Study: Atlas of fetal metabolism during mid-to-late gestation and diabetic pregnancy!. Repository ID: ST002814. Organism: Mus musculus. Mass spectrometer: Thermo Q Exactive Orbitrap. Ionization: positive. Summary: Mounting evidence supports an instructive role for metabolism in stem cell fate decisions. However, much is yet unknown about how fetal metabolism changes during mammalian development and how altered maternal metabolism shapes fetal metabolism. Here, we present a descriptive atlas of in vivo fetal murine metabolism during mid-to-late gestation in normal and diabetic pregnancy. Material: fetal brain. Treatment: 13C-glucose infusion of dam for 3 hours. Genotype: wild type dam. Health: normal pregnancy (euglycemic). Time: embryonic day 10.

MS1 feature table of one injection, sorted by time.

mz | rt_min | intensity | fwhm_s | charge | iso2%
396.915 | 13.13 | 1.0e4 | 98 | - | -
179.027 | 13.13 | 9.4e3 | 190 | - | -
198.943 | 13.13 | 8.5e3 | 175 | - | -
322.910 | 13.13 | 8.2e3 | 133 | - | -
92.071 | 13.13 | 6.0e3 | 138 | - | -
225.123 | 13.13 | 5.8e3 | 179 | - | -
220.133 | 13.13 | 5.7e3 | 109 | - | -
354.023 | 13.13 | 4.5e3 | 39 | - | -
189.066 | 13.19 | 1.9e4 | 28 | - | -
189.127 | 13.19 | 1.1e4 | 24 | - | -
205.004 | 13.19 | 1.0e4 | 94 | - | -
212.120 | 13.19 | 1.0e4 | 35 | - | -
104.043 | 13.19 | 8.5e3 | 230 | - | -
188.092 | 13.19 | 6.6e3 | 200 | - | -
223.954 | 13.24 | 2.0e4 | 207 | - | -
451.119 | 13.24 | 1.0e4 | 17 | - | -
212.051 | 13.30 | 1.4e4 | 42 | - | -
104.082 | 13.30 | 6.9e3 | 144 | - | -
100.025 | 13.30 | 5.6e3 | 176 | - | -
227.139 | 13.30 | 4.4e3 | 21 | - | -
221.088 | 13.30 | 3.9e3 | 38 | - | -
142.948 | 13.36 | 7.5e4 | 224 | - | -
239.932 | 13.36 | 1.1e4 | 204 | - | -
132.077 | 13.36 | 5.2e3 | 64 | - | -
180.062 | 13.42 | 1.2e4 | 192 | - | -
342.201 | 13.42 | 6.9e3 | 92 | - | -
221.023 | 13.42 | 5.5e3 | 138 | - | -
270.181 | 13.48 | 6.5e3 | 102 | - | -
187.144 | 13.48 | 4.3e3 | 42 | - | -
212.069 | 13.54 | 6.5e3 | 25 | - | -
309.165 | 13.54 | 4.9e3 | 28 | - | -
342.169 | 13.54 | 3.9e3 | 46 | - | -
182.117 | 13.54 | 3.8e3 | 32 | - | -
141.066 | 13.60 | 3.8e3 | 43 | - | -
186.912 | 13.65 | 4.0e3 | 35 | - | -
152.070 | 13.72 | 4.8e3 | 46 | - | -
212.128 | 13.77 | 4.7e4 | 103 | - | -
145.108 | 13.77 | 8.6e3 | 29 | - | -
143.048 | 13.77 | 8.2e3 | 207 | - | -
118.082 | 13.77 | 4.5e3 | 176 | - | -
188.941 | 13.77 | 4.2e3 | 53 | - | -
246.243 | 13.77 | 4.1e3 | 89 | - | -
245.149 | 13.77 | 4.0e3 | 14 | - | -
155.118 | 13.77 | 4.0e3 | 18 | - | -
236.112 | 13.77 | 3.9e3 | 32 | - | -
157.133 | 13.77 | 3.8e3 | 43 | - | -
274.959 | 13.83 | 7.3e4 | 29 | - | -
212.175 | 13.83 | 5.5e4 | 39 | - | -
212.072 | 13.83 | 1.2e4 | 53 | - | -
306.852 | 13.83 | 8.2e3 | 25 | - | -
104.099 | 13.83 | 7.5e3 | 150 | - | -
325.895 | 13.83 | 6.4e3 | 21 | - | -
300.843 | 13.83 | 5.4e3 | 15 | - | -
110.060 | 13.83 | 4.2e3 | 39 | - | -
321.912 | 13.83 | 3.7e3 | 14 | - | -
257.932 | 13.89 | 2.1e5 | 29 | - | -
262.888 | 13.89 | 5.8e4 | 29 | - | -
279.914 | 13.89 | 3.2e4 | 29 | - | -
284.870 | 13.89 | 2.9e4 | 29 | - | -
320.927 | 13.89 | 9.2e3 | 29 | - | -
360.905 | 13.89 | 6.7e3 | 25 | - | -
366.910 | 13.89 | 6.6e3 | 25 | - | -
469.020 | 13.89 | 6.3e3 | 18 | - | -
344.928 | 13.89 | 5.6e3 | 18 | - | -
185.077 | 13.89 | 3.7e3 | 28 | - | -
354.284 | 13.89 | 3.7e3 | 50 | - | -
212.131 | 13.95 | 3.7e4 | 50 | - | -
138.055 | 14.01 | 5.3e3 | 53 | - | -
230.174 | 14.01 | 4.6e3 | 103 | - | -
218.102 | 14.01 | 4.1e3 | 29 | - | -
205.118 | 14.01 | 3.8e3 | 18 | - | -
212.060 | 14.07 | 5.2e4 | 61 | - | -
104.059 | 14.07 | 7.3e3 | 120 | - | -
392.287 | 14.07 | 4.5e3 | 36 | - | -
337.898 | 14.13 | 1.2e5 | 25 | - | -
354.925 | 14.13 | 9.1e4 | 25 | - | -
342.854 | 14.13 | 2.7e4 | 25 | - | -
359.880 | 14.13 | 2.7e4 | 29 | - | -
364.836 | 14.13 | 2.1e4 | 29 | - | -
400.895 | 14.13 | 1.4e4 | 25 | - | -
405.849 | 14.13 | 7.1e3 | 21 | - | -
416.872 | 14.13 | 6.1e3 | 18 | - | -
386.817 | 14.13 | 6.1e3 | 21 | - | -
220.177 | 14.19 | 4.5e3 | 67 | - | -
127.075 | 14.19 | 4.1e3 | 25 | - | -
159.101 | 14.25 | 4.7e3 | 92 | - | -
185.154 | 14.25 | 4.3e3 | 67 | - | -
212.122 | 14.31 | 5.3e3 | 39 | - | -
214.180 | 14.31 | 4.4e3 | 85 | - | -
199.990 | 14.31 | 4.0e3 | 46 | - | -
197.153 | 14.31 | 4.0e3 | 46 | - | -
356.005 | 14.31 | 3.8e3 | 28 | - | -
277.094 | 14.37 | 6.9e3 | 173 | - | -
226.180 | 14.37 | 4.4e3 | 67 | - | -
213.094 | 14.43 | 2.4e4 | 56 | - | -
291.068 | 14.43 | 1.5e4 | 189 | - | -
240.998 | 14.43 | 6.9e3 | 176 | - | -
116.002 | 14.43 | 5.4e3 | 138 | - | -
112.076 | 14.43 | 5.1e3 | 151 | - | -
113.108 | 14.43 | 4.9e3 | 92 | - | -
141.051 | 14.49 | 5.4e4 | 243 | - | -
236.112 | 14.49 | 4.0e3 | 28 | - | -
212.105 | 14.55 | 3.6e4 | 109 | - | -
135.080 | 14.55 | 4.2e3 | 68 | - | -
242.907 | 14.55 | 4.1e3 | 25 | - | -
155.118 | 14.55 | 4.1e3 | 46 | - | -
212.013 | 14.60 | 6.2e4 | 49 | - | -
226.107 | 14.60 | 4.5e3 | 78 | - | -
118.091 | 14.60 | 3.9e3 | 25 | - | -
128.082 | 14.60 | 3.6e3 | 28 | - | -
280.263 | 14.66 | 2.0e4 | 14 | - | -
299.305 | 14.66 | 1.6e4 | 14 | - | -
313.000 | 14.66 | 9.2e3 | 192 | - | -
158.096 | 14.66 | 6.0e3 | 217 | - | -
168.044 | 14.66 | 4.2e3 | 21 | - | -
212.178 | 14.72 | 4.6e4 | 53 | - | -
212.010 | 14.72 | 2.1e4 | 14 | - | -
434.891 | 14.72 | 1.8e4 | 28 | - | -
212.051 | 14.72 | 1.1e4 | 53 | - | -
497.887 | 14.72 | 8.7e3 | 28 | - | -
331.944 | 14.72 | 7.5e3 | 151 | - | -
197.008 | 14.78 | 1.7e4 | 196 | - | -
439.847 | 14.78 | 4.8e3 | 18 | - | -
150.026 | 14.78 | 4.0e3 | 35 | - | -
257.153 | 14.84 | 4.9e4 | 99 | - | -
284.196 | 14.84 | 2.3e4 | 145 | - | -
258.119 | 14.84 | 1.2e4 | 46 | - | -
403.937 | 14.84 | 8.1e3 | 131 | - | -
454.869 | 14.84 | 7.4e3 | 155 | - | -
154.990 | 14.84 | 5.3e3 | 21 | - | -
104.099 | 14.84 | 5.0e3 | 67 | - | -
280.983 | 14.90 | 9.1e3 | 192 | - | -
225.020 | 14.90 | 6.9e3 | 166 | - | -
142.052 | 14.90 | 5.9e3 | 183 | - | -
115.095 | 14.95 | 4.0e3 | 64 | - | -
290.034 | 15.02 | 1.1e4 | 207 | - | -
373.944 | 15.02 | 9.5e3 | 134 | - | -
437.924 | 15.02 | 7.4e3 | 127 | - | -
200.201 | 15.02 | 4.5e3 | 67 | - | -
270.181 | 15.02 | 4.3e3 | 38 | - | -
165.030 | 15.02 | 4.2e3 | 28 | - | -
195.005 | 15.02 | 4.1e3 | 46 | - | -
313.933 | 15.02 | 4.1e3 | 21 | - | -
153.958 | 15.02 | 4.0e3 | 32 | - | -
212.063 | 15.08 | 4.0e4 | 39 | - | -
346.981 | 15.08 | 2.1e4 | 131 | - | -
375.937 | 15.08 | 1.6e4 | 190 | - | -
173.017 | 15.08 | 1.4e4 | 116 | - | -
239.964 | 15.08 | 1.2e4 | 187 | - | -
370.981 | 15.08 | 1.1e4 | 131 | - | -
233.967 | 15.08 | 1.1e4 | 127 | - | -
269.004 | 15.08 | 8.5e3 | 116 | - | -
195.974 | 15.08 | 7.4e3 | 172 | - | -
223.986 | 15.08 | 7.1e3 | 194 | - | -
304.936 | 15.08 | 6.8e3 | 183 | - | -
245.019 | 15.08 | 6.2e3 | 106 | - | -
267.976 | 15.08 | 5.9e3 | 165 | - | -
377.925 | 15.08 | 5.4e3 | 74 | - | -
223.980 | 15.08 | 5.0e3 | 49 | - | -
196.039 | 15.08 | 4.9e3 | 25 | - | -
352.971 | 15.08 | 4.8e3 | 60 | - | -
232.118 | 15.08 | 4.6e3 | 63 | - | -
212.013 | 15.13 | 5.3e4 | 42 | - | -
274.056 | 15.13 | 1.8e4 | 207 | - | -
199.980 | 15.13 | 6.1e3 | 74 | - | -
284.988 | 15.13 | 6.0e3 | 158 | - | -
250.994 | 15.19 | 2.4e4 | 134 | - | -
274.993 | 15.19 | 2.4e4 | 148 | - | -
378.900 | 15.19 | 1.5e4 | 127 | - | -
157.028 | 15.19 | 1.2e4 | 227 | - | -
247.982 | 15.19 | 1.0e4 | 134 | - | -
156.990 | 15.19 | 6.9e3 | 141 | - | -
259.962 | 15.19 | 5.3e3 | 162 | - | -
198.001 | 15.25 | 2.9e4 | 159 | - | -
251.978 | 15.25 | 1.7e4 | 141 | - | -
162.070 | 15.25 | 8.7e3 | 137 | - | -
139.123 | 15.25 | 7.1e3 | 151 | - | -
325.960 | 15.25 | 6.5e3 | 102 | - | -
203.993 | 15.25 | 6.4e3 | 85 | - | -
275.978 | 15.25 | 6.0e3 | 102 | - | -
257.967 | 15.25 | 5.3e3 | 120 | - | -
135.080 | 15.25 | 4.5e3 | 70 | - | -
174.001 | 15.31 | 1.3e4 | 134 | - | -
432.887 | 15.31 | 7.8e3 | 172 | - | -
147.168 | 15.31 | 7.0e3 | 224 | - | -
168.044 | 15.31 | 6.2e3 | 76 | - | -
158.171 | 15.31 | 6.1e3 | 32 | - | -
453.902 | 15.31 | 5.9e3 | 88 | - | -
294.025 | 15.31 | 5.7e3 | 134 | - | -
311.944 | 15.31 | 5.6e3 | 88 | - | -
156.003 | 15.31 | 5.3e3 | 42 | - | -
342.169 | 15.31 | 4.6e3 | 63 | - | -
156.138 | 15.31 | 4.6e3 | 152 | - | -
545.997 | 15.31 | 4.1e3 | 28 | - | -
136.021 | 15.37 | 3.8e4 | 14 | - | -
177.993 | 15.37 | 1.0e4 | 193 | - | -
452.880 | 15.37 | 6.7e3 | 102 | - | -
260.997 | 15.37 | 6.3e3 | 138 | - | -
419.914 | 15.37 | 5.4e3 | 63 | - | -
252.048 | 15.37 | 3.9e3 | 31 | - | -
277.957 | 15.42 | 8.7e3 | 138 | - | -
179.010 | 15.42 | 6.8e3 | 200 | - | -
240.048 | 15.42 | 6.3e3 | 113 | - | -
392.286 | 15.42 | 5.1e3 | 56 | - | -
197.017 | 15.48 | 5.7e4 | 148 | - | -
212.174 | 15.48 | 3.8e4 | 63 | - | -
351.937 | 15.48 | 2.4e4 | 124 | - | -
158.217 | 15.48 | 1.0e4 | 52 | - | -
216.048 | 15.48 | 6.9e3 | 152 | - | -
102.013 | 15.48 | 5.6e3 | 98 | - | -
337.940 | 15.48 | 5.5e3 | 74 | - | -
271.226 | 15.48 | 4.8e3 | 176 | - | -
242.907 | 15.48 | 4.7e3 | 25 | - | -
122.006 | 15.54 | 5.2e4 | 210 | - | -
273.959 | 15.54 | 3.7e4 | 120 | - | -
202.068 | 15.54 | 1.5e4 | 140 | - | -
158.219 | 15.54 | 9.4e3 | 49 | - | -
202.155 | 15.54 | 8.3e3 | 59 | - | -
261.945 | 15.54 | 8.2e3 | 120 | - | -
256.983 | 15.54 | 6.4e3 | 156 | - | -
144.043 | 15.54 | 6.1e3 | 105 | - | -
437.898 | 15.54 | 6.1e3 | 67 | - | -
193.095 | 15.60 | 4.5e4 | 186 | - | -
120.024 | 15.60 | 9.3e3 | 112 | - | -
89.108 | 15.60 | 8.8e3 | 83 | - | -
215.973 | 15.60 | 8.8e3 | 81 | - | -
196.967 | 15.60 | 7.1e3 | 98 | - | -
158.160 | 15.60 | 7.0e3 | 49 | - | -
191.128 | 15.60 | 4.6e3 | 45 | - | -
297.960 | 15.66 | 2.5e4 | 130 | - | -
163.033 | 15.66 | 2.3e4 | 217 | - | -
213.094 | 15.66 | 2.3e4 | 58 | - | -
374.903 | 15.66 | 2.1e4 | 102 | - | -
199.996 | 15.66 | 1.4e4 | 102 | - | -
300.922 | 15.66 | 9.9e3 | 98 | - | -
180.147 | 15.66 | 7.9e3 | 49 | - | -
141.138 | 15.66 | 7.6e3 | 69 | - | -
180.904 | 15.66 | 7.6e3 | 200 | - | -
340.028 | 15.66 | 6.2e3 | 95 | - | -
438.840 | 15.66 | 5.8e3 | 42 | - | -
219.989 | 15.66 | 5.4e3 | 106 | - | -
222.946 | 15.66 | 5.4e3 | 84 | - | -
240.170 | 15.66 | 5.2e3 | 42 | - | -
330.201 | 15.66 | 4.3e3 | 18 | - | -
476.851 | 15.66 | 4.0e3 | 28 | - | -
143.039 | 15.72 | 1.1e5 | 165 | - | -
219.983 | 15.72 | 3.1e4 | 109 | - | -
159.162 | 15.72 | 1.4e4 | 59 | - | -
274.943 | 15.72 | 1.1e4 | 116 | - | -
158.186 | 15.72 | 9.4e3 | 59 | - | -
158.158 | 15.72 | 8.0e3 | 59 | - | -
136.946 | 15.72 | 7.1e3 | 190 | - | -
384.904 | 15.72 | 7.0e3 | 49 | - | -
115.123 | 15.72 | 6.1e3 | 88 | - | -
400.882 | 15.72 | 4.2e3 | 18 | - | -
137.984 | 15.77 | 4.5e4 | 217 | - | -
209.069 | 15.77 | 2.8e4 | 113 | - | -
238.898 | 15.77 | 6.8e3 | 84 | - | -
356.005 | 15.77 | 6.4e3 | 63 | - | -
222.921 | 15.83 | 1.5e4 | 113 | - | -
212.074 | 15.83 | 1.2e4 | 98 | - | -
212.120 | 15.83 | 7.5e3 | 63 | - | -
240.918 | 15.83 | 5.3e3 | 28 | - | -
116.082 | 15.89 | 1.7e4 | 39 | - | -
418.892 | 15.89 | 1.6e4 | 95 | - | -
215.076 | 15.89 | 5.9e3 | 63 | - | -
118.073 | 15.89 | 5.7e3 | 56 | - | -
252.048 | 15.89 | 5.4e3 | 24 | - | -
119.040 | 15.95 | 7.1e4 | 133 | - | -
120.972 | 15.95 | 6.3e4 | 105 | 1 | 12
162.929 | 15.95 | 4.5e4 | 74 | - | -
195.983 | 15.95 | 2.5e4 | 91 | - | -
296.925 | 15.95 | 2.4e4 | 52 | - | -
136.950 | 15.95 | 2.1e4 | 70 | - | -
126.053 | 15.95 | 1.7e4 | 52 | - | -
218.895 | 15.95 | 1.1e4 | 42 | - | -
422.864 | 15.95 | 1.1e4 | 49 | - | -
212.050 | 15.95 | 1.0e4 | 45 | - | -
260.912 | 15.95 | 8.7e3 | 56 | - | -
78.956 | 15.95 | 7.2e3 | 112 | - | -
220.919 | 15.95 | 5.7e3 | 77 | - | -
204.160 | 15.95 | 5.1e3 | 38 | - | -
331.001 | 15.95 | 4.4e3 | 21 | - | -
458.885 | 15.95 | 4.3e3 | 18 | - | -
415.210 | 15.95 | 4.3e3 | 21 | - | -
203.955 | 16.01 | 4.2e4 | 81 | - | -
218.948 | 16.01 | 2.7e4 | 39 | - | -
340.915 | 16.01 | 1.8e4 | 52 | - | -
244.902 | 16.01 | 1.1e4 | 35 | - | -
159.995 | 16.01 | 1.0e4 | 49 | - | -
161.999 | 16.01 | 8.6e3 | 52 | - | -
198.962 | 16.01 | 7.4e3 | 39 | - | -
524.856 | 16.01 | 7.0e3 | 24 | - | -
178.968 | 16.01 | 6.9e3 | 63 | - | -
146.925 | 16.01 | 6.5e3 | 24 | - | -
251.054 | 16.01 | 5.5e3 | 24 | - | -
266.914 | 16.01 | 5.2e3 | 24 | - | -
140.959 | 16.01 | 4.7e3 | 24 | - | -
79.022 | 16.07 | 1.4e5 | 234 | - | -
186.944 | 16.07 | 1.3e5 | 42 | 1 | 12
202.921 | 16.07 | 1.0e5 | 38 | - | -
226.936 | 16.07 | 9.8e4 | 24 | 1 | 13
164.930 | 16.07 | 7.7e4 | 42 | - | -
268.893 | 16.07 | 5.9e4 | 24 | - | -
184.920 | 16.07 | 3.6e4 | 31 | - | -
186.912 | 16.07 | 3.1e4 | 28 | - | -
406.887 | 16.07 | 1.7e4 | 32 | - | -
362.897 | 16.07 | 1.6e4 | 32 | - | -
212.136 | 16.07 | 1.5e4 | 63 | - | -
204.922 | 16.07 | 1.3e4 | 31 | - | -
328.909 | 16.07 | 1.1e4 | 24 | - | -
145.019 | 16.07 | 1.0e4 | 73 | - | -
306.928 | 16.07 | 9.4e3 | 32 | - | -
173.117 | 16.07 | 9.1e3 | 213 | - | -
264.933 | 16.07 | 8.7e3 | 28 | - | -
310.912 | 16.07 | 8.7e3 | 24 | - | -
284.927 | 16.07 | 7.6e3 | 28 | - | -
284.919 | 16.07 | 7.6e3 | 21 | - | -
328.884 | 16.07 | 7.5e3 | 17 | - | -
190.144 | 16.07 | 6.9e3 | 172 | - | -
188.027 | 16.07 | 6.2e3 | 14 | - | -
280.911 | 16.07 | 6.0e3 | 14 | - | -
335.157 | 16.07 | 5.3e3 | 63 | - | -
100.040 | 16.07 | 5.1e3 | 28 | - | -
113.060 | 16.07 | 4.7e3 | 69 | - | -
292.908 | 16.12 | 7.6e4 | 17 | 1 | 13
358.879 | 16.12 | 4.3e4 | 20 | - | -
166.046 | 16.12 | 4.0e4 | 224 | - | -
398.872 | 16.12 | 3.7e4 | 17 | - | -
308.885 | 16.12 | 3.0e4 | 20 | - | -
226.904 | 16.12 | 3.0e4 | 20 | - | -
182.023 | 16.12 | 2.2e4 | 129 | - | -
266.896 | 16.12 | 1.9e4 | 17 | - | -
334.873 | 16.12 | 1.0e4 | 17 | - | -
402.015 | 16.12 | 8.5e3 | 17 | - | -
424.022 | 16.12 | 7.0e3 | 17 | - | -
464.843 | 16.18 | 2.8e4 | 17 | - | -
530.814 | 16.18 | 2.2e4 | 13 | - | -
414.849 | 16.18 | 1.3e4 | 13 | - | -
444.850 | 16.18 | 1.2e4 | 17 | - | -
570.809 | 16.18 | 1.2e4 | 13 | - | -
163.029 | 16.18 | 8.3e3 | 112 | - | -
480.820 | 16.18 | 8.2e3 | 13 | - | -
440.877 | 16.18 | 6.9e3 | 13 | - | -
140.997 | 16.24 | 6.0e3 | 101 | - | -
138.055 | 16.24 | 5.1e3 | 115 | - | -
142.005 | 16.29 | 2.5e4 | 129 | - | -
152.128 | 16.40 | 2.1e4 | 488 | - | -
216.066 | 16.40 | 1.6e4 | 23 | - | -
228.951 | 16.46 | 3.2e4 | 39 | - | -
168.886 | 16.51 | 2.2e5 | 29 | - | -
146.165 | 16.51 | 1.1e5 | 360 | - | -
235.011 | 16.51 | 7.3e4 | 16 | - | -
177.946 | 16.51 | 2.7e4 | 19 | - | -
88.978 | 16.51 | 2.3e4 | 16 | - | -
559.855 | 16.57 | 1.9e5 | 16 | - | -
234.821 | 16.57 | 1.6e5 | 16 | - | -
234.878 | 16.57 | 1.4e5 | 22 | - | -
811.802 | 16.57 | 1.4e5 | 22 | - | -
873.802 | 16.57 | 1.1e5 | 19 | - | -
234.930 | 16.57 | 1.1e5 | 26 | - | -
212.032 | 16.57 | 1.1e5 | 26 | - | -
256.058 | 16.57 | 1.0e5 | 32 | - | -
128.975 | 16.57 | 8.6e4 | 26 | - | -
664.348 | 16.57 | 8.6e4 | 19 | 2 | -
168.935 | 16.57 | 8.2e4 | 22 | - | -
592.801 | 16.57 | 8.2e4 | 19 | - | -
296.862 | 16.57 | 8.0e4 | 22 | - | -
79.647 | 16.57 | 7.7e4 | 16 | - | -
274.788 | 16.57 | 7.5e4 | 26 | - | -
915.792 | 16.57 | 7.2e4 | 16 | - | -
274.860 | 16.57 | 7.1e4 | 26 | - | -
358.880 | 16.57 | 6.8e4 | 22 | - | -
318.746 | 16.57 | 6.4e4 | 16 | - | -
780.801 | 16.57 | 6.0e4 | 23 | - | -
180.964 | 16.57 | 5.7e4 | 32 | - | -
77.204 | 16.57 | 5.5e4 | 16 | - | -
539.845 | 16.57 | 5.1e4 | 23 | - | -
274.885 | 16.57 | 5.0e4 | 16 | - | -
169.980 | 16.57 | 4.9e4 | 26 | - | -
706.338 | 16.57 | 4.9e4 | 16 | 2 | -
274.813 | 16.57 | 4.9e4 | 13 | - | -
250.933 | 16.57 | 4.5e4 | 32 | - | -
72.758 | 16.57 | 4.3e4 | 19 | - | -
106.943 | 16.57 | 4.2e4 | 19 | - | -
580.366 | 16.57 | 4.2e4 | 19 | - | -
832.312 | 16.57 | 3.5e4 | 19 | - | -
948.762 | 16.57 | 3.5e4 | 23 | - | -
234.868 | 16.57 | 3.5e4 | 22 | - | -
91.286 | 16.57 | 3.5e4 | 13 | - | -
212.853 | 16.57 | 3.5e4 | 19 | - | -
358.738 | 16.57 | 3.2e4 | 13 | - | -
356.896 | 16.57 | 2.5e4 | 26 | - | -
75.201 | 16.57 | 2.3e4 | 13 | - | -
340.813 | 16.57 | 2.2e4 | 16 | - | -
290.268 | 16.57 | 1.8e4 | 32 | - | -
579.864 | 16.62 | 2.8e5 | 19 | - | -
614.810 | 16.62 | 2.6e5 | 19 | - | -
946.793 | 16.62 | 2.6e5 | 19 | - | -
698.792 | 16.62 | 2.5e5 | 19 | - | -
